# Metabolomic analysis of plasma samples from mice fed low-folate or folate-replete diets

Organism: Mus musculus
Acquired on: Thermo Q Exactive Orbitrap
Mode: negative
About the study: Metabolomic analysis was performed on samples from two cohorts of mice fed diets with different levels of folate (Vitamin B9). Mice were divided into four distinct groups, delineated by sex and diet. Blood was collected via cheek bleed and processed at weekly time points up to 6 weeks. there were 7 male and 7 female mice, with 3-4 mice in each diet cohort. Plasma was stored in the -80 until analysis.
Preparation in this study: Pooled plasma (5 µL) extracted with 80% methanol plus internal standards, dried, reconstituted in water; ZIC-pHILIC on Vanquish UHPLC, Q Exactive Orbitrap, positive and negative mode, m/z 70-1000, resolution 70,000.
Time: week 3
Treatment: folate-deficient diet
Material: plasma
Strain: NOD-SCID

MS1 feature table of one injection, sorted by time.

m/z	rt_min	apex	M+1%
414.877	12.05	3.6e4	-
305.069	12.07	1.1e5	21
298.914	12.07	7.9e4	-
246.062	12.07	5.4e4	-
639.138	12.09	9.3e4	-
276.932	12.09	8.7e4	-
228.932	12.09	7.7e4	-
189.041	12.09	6.3e4	-
206.047	12.09	5.8e4	-
661.119	12.09	3.8e4	-
206.950	12.11	3.3e4	-
215.057	12.13	6.6e4	-
140.979	12.13	5.9e4	-
216.935	12.13	4.0e4	-
290.947	12.15	6.2e4	-
200.966	12.15	5.4e4	-
358.881	12.15	5.1e4	-
418.909	12.15	4.2e4	-
234.933	12.15	3.3e4	-
366.928	12.17	2.6e5	18
340.932	12.17	2.5e5	15
270.940	12.17	1.9e5	-
262.954	12.17	1.7e5	-
209.976	12.17	1.1e5	-
289.950	12.17	1.0e5	24
348.917	12.17	9.6e4	23
134.973	12.17	5.7e4	-
444.906	12.17	5.4e4	-
110.970	12.17	5.2e4	-
269.943	12.17	4.9e4	-
287.954	12.19	2.4e5	-
198.955	12.19	1.8e5	-
150.963	12.19	4.5e4	-
138.988	12.19	4.2e4	-
231.052	12.19	3.7e4	-
373.040	12.21	6.4e4	-
365.932	12.21	6.0e4	-
197.958	12.21	4.8e4	-
554.125	12.21	3.4e4	-
238.901	12.23	7.3e4	-
236.912	12.23	6.5e4	-
247.058	12.23	4.9e4	-
274.897	12.23	4.7e4	-
390.982	12.23	4.6e4	-
228.922	12.23	4.0e4	-
348.904	12.25	3.2e5	-
270.926	12.25	2.9e5	-
330.893	12.25	2.2e5	20
158.935	12.25	1.4e5	-
216.919	12.25	1.3e5	-
260.874	12.25	1.2e5	-
336.869	12.25	6.7e4	-
200.987	12.25	6.3e4	-
229.003	12.25	4.7e4	-
286.004	12.25	4.5e4	-
224.907	12.25	4.4e4	-
408.871	12.25	3.8e4	-
254.866	12.25	3.1e4	-
238.892	12.27	1.9e5	-
218.945	12.27	1.6e5	-
253.915	12.27	1.5e5	-
254.912	12.27	1.4e5	-
449.025	12.27	1.3e5	-
134.916	12.27	9.6e4	-
356.889	12.27	8.5e4	-
278.912	12.27	7.6e4	-
152.918	12.27	7.4e4	-
374.900	12.27	7.4e4	-
296.922	12.27	6.9e4	-
358.841	12.27	6.7e4	-
96.956	12.29	1.5e5	-
175.937	12.29	1.3e5	-
576.760	12.29	8.4e4	-
79.957	12.29	7.6e4	-
232.875	12.29	5.1e4	-
320.884	12.29	4.3e4	-
146.025	12.29	4.3e4	-
157.015	12.29	3.1e4	-
138.971	12.31	3.5e5	-
107.934	12.31	1.4e5	-
176.934	12.31	1.3e5	-
96.985	12.31	1.0e5	-
294.887	12.31	9.8e4	-
136.863	12.31	7.7e4	-
194.916	12.31	6.3e4	-
96.965	12.31	4.4e4	-
312.882	12.31	3.5e4	-
132.868	12.33	2.5e5	-
134.865	12.33	1.5e5	-
120.938	12.33	4.4e4	-
198.928	12.33	3.8e4	-
254.895	12.35	3.1e5	-
232.884	12.35	2.9e5	-
97.960	12.35	2.8e5	-
121.030	12.35	2.7e5	-
330.843	12.35	2.5e5	-
314.877	12.35	2.0e5	-
308.049	12.35	1.9e5	11
434.827	12.35	1.0e5	-
79.957	12.35	1.0e5	-
